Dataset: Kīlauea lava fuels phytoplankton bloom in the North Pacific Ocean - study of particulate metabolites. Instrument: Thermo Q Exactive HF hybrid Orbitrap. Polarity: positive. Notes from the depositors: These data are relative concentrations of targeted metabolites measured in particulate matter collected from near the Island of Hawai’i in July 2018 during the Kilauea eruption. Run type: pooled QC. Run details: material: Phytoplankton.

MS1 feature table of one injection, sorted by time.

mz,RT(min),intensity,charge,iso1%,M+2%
122.617,11.79,5.7e4,-,-,-
214.252,11.79,3.7e4,-,-,-
101.980,11.80,1.2e5,-,-,-
144.890,11.80,8.4e4,-,-,-
109.960,11.80,8.4e4,-,-,-
481.235,11.80,8.3e4,1,33,-
535.838,11.80,5.1e4,-,-,-
170.469,11.81,5.3e4,-,-,-
237.020,11.81,4.1e4,-,-,-
304.690,11.81,3.3e4,-,-,-
132.531,11.82,3.2e5,-,-,-
254.986,11.82,9.6e4,-,-,-
90.009,11.82,7.0e4,-,-,-
185.965,11.82,6.9e4,-,-,-
99.014,11.82,4.8e4,-,-,-
190.983,11.82,4.2e4,-,-,-
209.013,11.82,3.6e4,-,-,-
508.828,11.82,3.3e4,-,-,-
189.959,11.82,3.1e4,-,-,-
108.023,11.83,1.7e5,-,-,-
132.035,11.83,1.0e5,-,-,-
112.520,11.86,3.8e4,-,-,-
200.962,11.86,3.2e4,-,-,-
246.954,11.86,6.8e4,-,-,-
123.081,11.86,3.1e4,-,-,-
358.368,11.87,6.7e4,-,-,-
287.981,11.87,3.5e4,-,-,-
101.981,11.89,1.3e5,-,-,-
132.035,11.89,7.0e4,-,-,-
181.988,11.89,3.5e4,-,-,-
225.960,11.89,3.3e4,-,-,-
145.075,11.90,7.3e4,-,-,-
144.890,11.90,9.1e4,-,-,-
122.476,11.90,8.2e4,-,-,-
109.960,11.90,7.2e4,-,-,-
213.925,11.90,5.5e4,-,-,-
146.887,11.90,4.2e4,-,-,-
119.086,11.90,3.5e4,-,-,-
95.086,11.90,3.2e4,-,-,-
171.138,11.91,3.5e5,1,9,-
403.305,11.91,2.4e5,1,23,-
102.088,11.91,1.3e5,-,-,-
101.980,11.91,1.2e5,-,-,-
110.080,11.91,8.7e4,-,-,-
122.618,11.91,8.0e4,-,-,-
448.363,11.91,5.3e4,-,-,-
139.103,11.91,4.9e4,-,-,-
147.074,11.91,4.0e4,-,-,-
167.125,11.91,3.2e4,-,-,-
340.321,11.92,1.1e5,-,-,-
95.050,11.92,1.0e5,-,-,-
409.313,11.92,4.6e4,-,-,-
102.091,11.93,1.2e5,-,-,-
183.034,11.93,5.3e4,-,-,-
133.033,11.93,3.2e4,-,-,-
287.981,11.93,3.1e4,-,-,-
145.073,11.94,9.4e4,-,-,-
131.035,11.94,8.4e4,-,-,-
110.082,11.94,7.5e4,-,-,-
99.014,11.94,5.9e4,-,-,-
146.020,11.94,4.3e4,-,-,-
340.916,11.94,3.5e4,-,-,-
130.035,11.94,3.5e4,-,-,-
115.059,11.94,3.4e4,-,-,-
228.933,11.94,3.3e4,-,-,-
357.747,11.94,3.1e4,-,-,-
282.279,11.95,2.5e5,1,23,-
216.983,11.95,3.5e4,-,-,-
111.522,11.96,1.2e5,-,-,-
111.024,11.96,4.1e4,-,-,-
90.009,11.99,4.7e4,-,-,-
146.518,11.99,4.0e4,-,-,-
102.092,11.99,1.2e5,-,-,-
582.494,11.99,5.1e4,-,-,-
344.810,11.99,4.6e4,-,-,-
141.006,11.99,4.2e4,-,-,-
565.467,11.99,3.7e4,-,-,-
144.890,12.00,8.4e4,-,-,-
109.959,12.00,7.4e4,-,-,-
110.082,12.00,4.5e4,-,-,-
145.076,12.00,4.1e4,-,-,-
339.854,12.00,3.4e4,-,-,-
102.088,12.01,9.5e4,-,-,-
143.048,12.01,3.1e4,-,-,-
101.980,12.02,1.2e5,-,-,-
99.014,12.05,3.9e4,-,-,-
717.061,12.08,3.3e4,-,-,-
197.993,12.08,4.4e4,-,-,-
219.976,12.08,3.3e4,-,-,-
267.917,12.09,3.2e4,-,-,-
99.014,12.11,3.8e4,-,-,-
103.034,12.11,3.1e4,-,-,-
260.675,12.12,2.7e5,2,27,-
359.315,12.12,2.2e5,1,35,-
105.045,12.12,1.2e5,-,-,-
341.305,12.12,1.1e5,1,27,-
443.268,12.12,6.9e4,-,-,-
248.147,12.12,5.9e4,-,-,-
220.079,12.12,5.9e4,-,-,-
90.009,12.12,5.0e4,-,-,-
267.268,12.12,4.1e4,-,-,-
98.014,12.12,3.2e4,-,-,-
240.161,12.13,1.4e5,2,26,-
376.342,12.13,3.8e4,-,-,-
101.981,12.14,4.9e4,-,-,-
144.892,12.14,3.4e4,-,-,-
139.103,12.14,3.1e4,-,-,-
132.035,12.15,8.0e4,-,-,-
109.959,12.15,7.4e4,-,-,-
128.536,12.16,3.8e4,-,-,-
141.006,12.17,4.0e4,-,-,-
196.007,12.17,3.7e4,-,-,-
102.092,12.18,1.0e5,-,-,-
390.313,12.20,3.4e4,-,-,-
101.980,12.21,1.1e5,-,-,-
144.890,12.21,8.0e4,-,-,-
122.476,12.21,7.3e4,-,-,-
109.960,12.21,6.0e4,-,-,-
99.014,12.21,4.4e4,-,-,-
304.690,12.21,3.8e4,-,-,-
146.886,12.21,3.4e4,-,-,-
716.025,12.23,3.6e4,-,-,-
428.337,12.23,5.1e4,-,-,-
90.009,12.23,4.5e4,-,-,-
354.337,12.23,3.6e4,-,-,-
179.126,12.23,3.2e4,-,-,-
112.520,12.25,3.5e4,-,-,-
110.082,12.26,4.6e4,-,-,-
287.981,12.26,3.3e4,-,-,-
163.991,12.27,4.4e4,-,-,-
145.076,12.27,4.1e4,-,-,-
407.213,12.27,3.1e4,-,-,-
132.035,12.28,6.9e4,-,-,-
111.024,12.28,4.4e4,-,-,-
199.008,12.28,3.6e4,-,-,-
95.050,12.31,1.2e5,-,-,-
228.105,12.31,4.6e4,-,-,-
196.048,12.32,3.9e5,-,-,-
319.054,12.32,2.2e5,-,-,-
100.113,12.32,2.1e5,-,-,-
199.180,12.32,2.0e5,-,-,-
370.066,12.32,1.7e5,-,-,-
187.126,12.32,1.7e5,-,-,-
102.092,12.32,1.5e5,-,-,-
279.159,12.32,1.5e5,-,-,-
278.027,12.32,1.4e5,-,-,-
144.138,12.32,1.3e5,-,-,-
228.232,12.32,1.3e5,-,-,-
213.924,12.32,1.2e5,-,-,-
189.060,12.32,1.0e5,-,-,-
105.045,12.32,1.0e5,-,-,-
148.112,12.32,9.1e4,-,-,-
214.252,12.32,9.0e4,-,-,-
339.068,12.32,8.8e4,-,-,-
274.090,12.32,8.6e4,-,-,-
199.053,12.32,8.6e4,-,-,-
163.133,12.32,8.0e4,-,-,-
231.116,12.32,6.9e4,-,-,-
293.999,12.32,6.7e4,-,-,-
372.063,12.32,6.6e4,-,-,-
160.023,12.32,6.4e4,-,-,-
178.036,12.32,5.1e4,-,-,-
128.107,12.32,5.0e4,-,-,-
380.095,12.32,4.7e4,-,-,-
160.031,12.32,4.6e4,-,-,-
103.034,12.32,3.9e4,-,-,-
200.586,12.32,3.6e4,-,-,-
213.160,12.32,3.6e4,-,-,-
232.169,12.32,3.2e4,-,-,-
150.128,12.32,3.2e4,-,-,-
180.073,12.33,1.6e5,2,31,-
198.185,12.33,9.0e4,-,-,-
167.548,12.33,8.8e4,-,-,-
186.185,12.33,8.7e4,-,-,-
101.079,12.33,7.9e4,-,-,-
140.143,12.33,5.3e4,-,-,-
182.027,12.33,5.2e4,-,-,-
119.062,12.33,3.6e4,-,-,-
262.050,12.33,3.4e4,-,-,-
92.037,12.35,4.1e5,-,-,-
196.550,12.35,8.2e4,-,-,-
159.030,12.35,8.1e4,-,-,-
190.058,12.35,4.3e4,-,-,-
171.100,12.35,3.6e4,-,-,-
153.127,12.35,3.4e4,-,-,-
114.092,12.36,4.0e5,-,-,-
94.066,12.37,1.9e5,-,-,-
340.815,12.37,6.2e4,-,-,-
133.033,12.37,4.1e4,-,-,-
381.842,12.37,3.8e4,-,-,-
400.771,12.37,3.4e4,-,-,-
155.107,12.37,3.3e4,-,-,-
230.248,12.37,3.3e4,-,-,-
284.295,12.39,3.0e5,1,19,-
102.092,12.39,1.3e5,-,-,-
134.096,12.39,3.9e4,-,-,-
308.762,12.39,3.7e4,-,-,-
359.744,12.40,3.7e4,-,-,-
213.283,12.41,4.2e4,-,-,-
214.901,12.41,3.9e4,-,-,-
296.971,12.41,3.6e4,-,-,-
102.301,12.41,3.5e4,-,-,-
336.869,12.41,3.4e4,-,-,-
149.060,12.41,3.2e4,-,-,-
101.981,12.42,4.0e4,-,-,-
213.928,12.42,3.4e4,-,-,-
196.007,12.43,3.3e4,-,-,-
144.892,12.43,3.2e4,-,-,-
102.091,12.44,1.1e5,-,-,-
102.088,12.45,9.0e4,-,-,-
214.253,12.45,8.3e4,-,-,-
218.936,12.45,6.3e4,-,-,-
122.618,12.45,6.2e4,-,-,-
717.060,12.45,3.3e4,-,-,-
209.573,12.45,3.2e4,-,-,-
124.544,12.46,3.5e5,-,-,-
101.980,12.46,1.0e5,-,-,-
144.890,12.46,8.2e4,-,-,-
109.959,12.46,5.3e4,-,-,-
138.931,12.46,4.1e4,-,-,-
146.886,12.46,3.3e4,-,-,-
117.998,12.46,3.1e4,-,-,-
381.842,12.46,3.1e4,-,-,-
133.063,12.46,3.7e4,-,-,-
383.839,12.46,3.7e4,-,-,-
115.016,12.46,3.3e4,-,-,-
105.045,12.47,1.3e5,-,-,-
132.035,12.47,5.6e4,-,-,-
125.045,12.47,5.6e4,-,-,-
220.079,12.47,3.9e4,-,-,-
90.009,12.47,3.9e4,-,-,-
282.857,12.47,3.1e4,-,-,-
196.007,12.48,5.0e4,-,-,-
216.983,12.48,3.7e4,-,-,-
175.913,12.49,6.8e4,-,-,-
349.789,12.49,3.2e4,-,-,-
351.786,12.50,3.1e4,-,-,-
108.081,12.50,3.4e4,-,-,-
95.050,12.53,1.1e5,-,-,-
201.150,12.53,3.2e4,-,-,-
310.310,12.54,4.2e4,-,-,-
102.088,12.55,1.3e5,-,-,-
145.073,12.55,1.1e5,-,-,-
214.253,12.55,9.0e4,-,-,-
132.035,12.56,5.7e4,-,-,-
146.886,12.56,4.5e4,-,-,-
147.073,12.56,4.5e4,-,-,-
167.125,12.56,3.8e4,-,-,-
166.899,12.56,3.3e4,-,-,-
211.984,12.57,1.4e5,-,-,-
102.092,12.57,1.3e5,-,-,-
101.981,12.57,1.0e5,-,-,-
144.890,12.57,1.0e5,-,-,-
122.477,12.57,7.3e4,-,-,-
145.075,12.57,7.0e4,-,-,-
213.927,12.57,6.7e4,-,-,-
109.960,12.57,5.2e4,-,-,-
138.931,12.57,4.5e4,-,-,-
310.862,12.57,4.5e4,-,-,-
112.520,12.57,3.3e4,-,-,-
182.040,12.57,3.1e4,-,-,-
101.980,12.58,1.2e5,-,-,-
122.618,12.58,9.0e4,-,-,-
122.475,12.58,8.5e4,-,-,-
109.959,12.58,6.0e4,-,-,-
139.103,12.58,4.8e4,-,-,-
417.703,12.58,3.6e4,-,-,-
133.033,12.58,3.5e4,-,-,-
392.830,12.58,3.1e4,-,-,-
198.965,12.59,3.9e4,-,-,-
250.988,12.59,3.5e4,-,-,-
419.700,12.59,3.7e4,-,-,-
307.803,12.59,3.2e4,-,-,-
90.009,12.60,4.1e4,-,-,-
143.011,12.61,1.9e5,-,-,-
199.014,12.61,1.7e5,-,-,-
209.154,12.61,3.6e4,-,-,-
228.196,12.62,4.1e4,-,-,-
132.035,12.63,5.7e4,-,-,-
94.066,12.63,1.8e5,-,-,-
304.690,12.63,4.1e4,-,-,-
394.827,12.64,4.1e4,-,-,-
105.045,12.65,1.1e5,-,-,-
95.050,12.67,8.3e4,-,-,-
720.019,12.67,3.3e4,-,-,-
124.544,12.68,3.9e5,-,-,-
132.035,12.68,6.8e4,-,-,-
119.085,12.68,3.3e4,-,-,-
360.311,12.69,4.7e4,-,-,-
144.532,12.69,3.7e4,-,-,-
102.301,12.69,3.3e4,-,-,-
145.434,12.69,3.2e4,-,-,-
101.769,12.69,3.1e4,-,-,-
297.279,12.70,1.1e5,-,-,-
657.436,12.70,8.4e4,1,57,-
527.301,12.70,4.4e4,-,-,-
267.123,12.70,4.2e4,-,-,-
489.248,12.70,4.1e4,-,-,-
110.522,12.70,6.8e5,-,-,-
674.463,12.70,5.3e5,1,43,11
545.311,12.70,1.1e5,1,36,-
679.418,12.70,4.8e4,-,-,-
601.373,12.70,4.8e4,-,-,-
323.185,12.70,4.3e4,-,-,-
348.195,12.71,4.5e4,-,-,-
102.092,12.72,1.1e5,-,-,-
228.196,12.73,9.7e4,-,-,-
226.180,12.73,4.2e4,-,-,-
384.347,12.74,3.2e5,1,22,-
338.342,12.74,2.4e5,1,27,-
244.191,12.74,4.5e4,-,-,-
209.154,12.75,3.2e4,-,-,-
90.009,12.81,3.4e4,-,-,-
718.022,12.83,4.3e4,-,-,-
214.256,12.83,3.3e4,-,-,-
132.035,12.83,8.9e4,-,-,-
102.088,12.84,7.6e4,-,-,-
304.690,12.85,3.5e4,-,-,-
92.037,12.86,3.9e5,-,-,-
474.313,12.86,1.2e5,1,39,-
101.981,12.87,8.3e4,-,-,-
122.477,12.87,5.9e4,-,-,-
143.562,12.88,4.3e4,-,-,-
400.771,12.88,3.8e4,-,-,-
92.037,12.89,3.8e5,-,-,-
105.045,12.89,1.1e5,-,-,-
200.962,12.89,3.1e4,-,-,-
146.887,12.90,4.8e4,-,-,-
152.047,12.90,4.1e4,-,-,-
224.012,12.91,7.0e5,1,6,38
132.035,12.91,6.6e5,-,-,-
113.518,12.91,6.5e5,-,-,-
95.044,12.91,6.3e5,-,-,-
111.522,12.91,5.8e5,-,-,-
246.954,12.91,5.7e5,-,-,-
167.998,12.91,5.0e5,-,-,-
109.524,12.91,5.0e5,-,-,-
211.988,12.91,4.8e5,-,-,-
94.546,12.91,4.6e5,-,-,-
180.990,12.91,4.3e5,-,-,-
113.017,12.91,4.3e5,-,-,-
254.986,12.91,4.1e5,-,-,-
117.028,12.91,4.0e5,-,-,-
185.965,12.91,4.0e5,-,-,-
103.956,12.91,3.6e5,-,-,-
90.507,12.91,3.6e5,-,-,-
155.990,12.91,3.4e5,1,16,13
170.961,12.91,3.2e5,-,-,-
285.984,12.91,3.1e5,-,-,-
111.519,12.91,3.1e5,-,-,-
114.559,12.91,3.0e5,-,-,-
141.959,12.91,3.0e5,-,-,-
146.020,12.91,3.0e5,-,-,-
226.991,12.91,2.8e5,-,-,-
133.530,12.91,2.7e5,-,-,-
186.981,12.91,2.7e5,-,-,-
97.515,12.91,2.7e5,-,-,-
114.517,12.91,2.5e5,-,-,-
163.991,12.91,2.3e5,-,-,-
99.014,12.91,2.2e5,-,-,-
287.981,12.91,2.1e5,-,-,-
180.022,12.91,2.0e5,-,-,-
133.033,12.91,1.9e5,-,-,-
181.988,12.91,1.8e5,-,-,-
145.979,12.91,1.7e5,-,-,-
105.954,12.91,1.7e5,-,-,-
249.938,12.91,1.6e5,-,-,-
124.041,12.91,1.5e5,-,-,-
91.505,12.91,1.5e5,-,-,-
188.985,12.91,1.4e5,-,-,-
256.983,12.91,1.4e5,-,-,-
166.991,12.91,1.4e5,-,-,-
147.019,12.91,1.3e5,-,-,-
203.931,12.91,1.3e5,-,-,-
98.014,12.91,1.2e5,-,-,-
171.959,12.91,1.2e5,-,-,-
248.951,12.91,1.1e5,-,-,-
128.536,12.91,1.1e5,-,-,-
228.007,12.91,1.1e5,-,-,-
189.980,12.91,1.1e5,-,-,-
90.008,12.91,1.1e5,-,-,-
228.988,12.91,1.1e5,-,-,-
132.032,12.91,1.1e5,-,-,-
130.035,12.91,9.8e4,-,-,-
109.723,12.91,9.6e4,-,-,-
322.400,12.91,9.2e4,-,-,-
134.530,12.91,8.8e4,-,-,-
342.812,12.91,8.6e4,-,-,-
99.012,12.91,8.3e4,-,-,-
173.956,12.91,8.2e4,-,-,-
184.933,12.91,7.8e4,-,-,-
141.006,12.91,7.5e4,-,-,-
354.932,12.91,7.3e4,-,-,-
193.989,12.91,7.2e4,-,-,-
108.523,12.91,7.1e4,-,-,-
126.972,12.91,6.9e4,-,-,-
287.397,12.91,6.5e4,-,-,-
262.968,12.91,6.5e4,-,-,-
207.925,12.91,6.5e4,-,-,-
90.007,12.91,6.5e4,-,-,-
